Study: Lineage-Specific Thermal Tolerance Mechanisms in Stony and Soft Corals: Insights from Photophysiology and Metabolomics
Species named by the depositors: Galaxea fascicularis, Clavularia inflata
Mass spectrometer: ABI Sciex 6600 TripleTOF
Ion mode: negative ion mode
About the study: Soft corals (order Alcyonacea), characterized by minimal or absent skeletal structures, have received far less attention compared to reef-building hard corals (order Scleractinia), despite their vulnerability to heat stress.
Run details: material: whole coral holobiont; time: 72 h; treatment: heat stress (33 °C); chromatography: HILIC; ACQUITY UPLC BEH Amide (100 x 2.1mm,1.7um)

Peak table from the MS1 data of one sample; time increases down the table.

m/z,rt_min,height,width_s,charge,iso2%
94.981,2.10,6.0e6,18,-,-
347.186,2.10,3.2e6,35,1,-
157.087,2.10,2.3e6,13,-,-
121.030,2.10,2.0e6,15,-,-
492.310,2.10,1.9e6,10,1,-
421.273,2.10,1.6e6,13,-,-
247.008,2.10,1.5e6,17,-,-
739.432,2.10,1.4e6,11,-,-
110.025,2.10,8.8e5,36,-,-
162.049,2.10,8.1e5,57,-,-
795.505,2.10,7.5e5,7,-,-
118.927,2.10,6.1e5,11,-,-
152.035,2.10,5.4e5,15,-,-
478.294,2.12,1.0e6,7,-,-
887.623,2.12,6.8e5,13,-,-
669.414,2.12,6.4e5,13,-,-
175.051,2.12,5.3e5,5,-,-
246.016,2.14,3.2e6,16,1,-
523.255,2.14,2.3e6,6,1,-
214.989,2.14,7.3e5,13,-,-
151.015,2.14,6.1e5,16,-,-
405.040,2.15,4.9e6,19,-,-
525.271,2.15,2.4e6,7,1,-
123.082,2.15,1.3e6,8,-,-
117.046,2.15,7.5e5,65,-,-
559.474,2.15,7.1e5,7,-,-
117.029,2.15,5.7e5,14,-,-
201.990,2.15,5.3e5,9,-,-
828.614,2.15,5.2e5,5,-,-
170.072,2.15,5.0e5,4,-,-
198.078,2.16,5.7e5,8,-,-
814.606,2.17,2.9e6,5,1,-
620.430,2.17,1.4e6,7,-,-
189.053,2.17,6.9e5,9,-,-
84.020,2.17,4.8e5,9,-,-
796.589,2.18,1.5e6,15,-,-
172.958,2.18,1.3e6,17,-,-
112.004,2.18,5.6e5,7,-,-
1019.535,2.18,4.7e5,3,-,-
408.040,2.19,6.9e6,19,-,-
884.604,2.19,7.4e5,5,-,-
153.031,2.19,5.8e5,9,-,-
389.197,2.19,5.5e5,7,-,-
124.015,2.19,5.2e5,7,-,-
121.016,2.19,4.8e5,5,-,-
233.013,2.20,3.2e6,18,-,-
999.561,2.20,1.7e6,7,1,-
167.071,2.20,1.3e6,17,-,-
172.007,2.20,9.9e5,5,-,-
639.378,2.20,6.5e5,5,-,-
543.281,2.20,4.9e5,3,-,-
123.045,2.20,4.8e5,9,-,-
406.043,2.21,1.1e6,15,-,-
303.072,2.21,9.9e5,6,-,-
105.019,2.21,8.7e5,23,-,-
294.119,2.21,6.8e5,5,-,-
186.042,2.21,6.5e5,12,-,-
132.032,2.21,5.5e5,10,-,-
208.048,2.23,1.9e6,9,-,-
263.023,2.23,1.0e6,20,-,-
260.024,2.23,8.5e5,15,-,-
856.600,2.23,7.8e5,5,-,-
140.010,2.23,6.2e5,9,-,-
783.217,2.23,4.7e5,5,-,-
969.525,2.24,2.0e6,7,1,30
125.024,2.24,1.2e6,72,-,-
243.197,2.24,9.1e5,20,-,-
967.508,2.24,8.5e5,5,-,-
234.016,2.24,8.4e5,19,-,-
187.026,2.24,5.7e5,17,-,-
309.135,2.25,8.3e6,15,1,-
841.601,2.25,2.5e6,10,-,-
842.594,2.25,2.2e6,10,-,-
148.040,2.25,1.1e6,45,-,-
171.030,2.25,1.1e6,20,-,-
758.543,2.25,1.1e6,5,-,-
605.169,2.25,7.1e5,7,-,-
173.047,2.25,6.5e5,18,-,-
81.046,2.25,5.1e5,5,-,-
79.030,2.26,9.7e6,21,-,-
725.211,2.26,6.2e6,9,1,31
409.043,2.26,1.5e6,18,-,-
523.474,2.26,1.3e6,11,-,-
537.489,2.26,1.0e6,9,-,-
540.285,2.26,9.7e5,16,-,-
211.098,2.26,7.6e5,22,-,-
126.020,2.26,7.4e5,22,-,-
1073.566,2.26,7.0e5,5,-,-
405.192,2.26,6.0e5,18,-,-
155.002,2.26,5.4e5,6,-,-
188.057,2.26,4.9e5,5,-,-
798.611,2.27,2.8e6,5,1,-
86.025,2.27,1.6e6,43,-,-
522.274,2.27,8.4e5,16,-,-
740.524,2.27,8.4e5,11,-,-
708.195,2.27,8.2e5,7,-,-
148.063,2.27,6.9e5,18,-,-
119.061,2.27,5.1e5,4,-,-
481.258,2.28,6.4e6,26,-,-
164.002,2.28,3.5e6,18,-,-
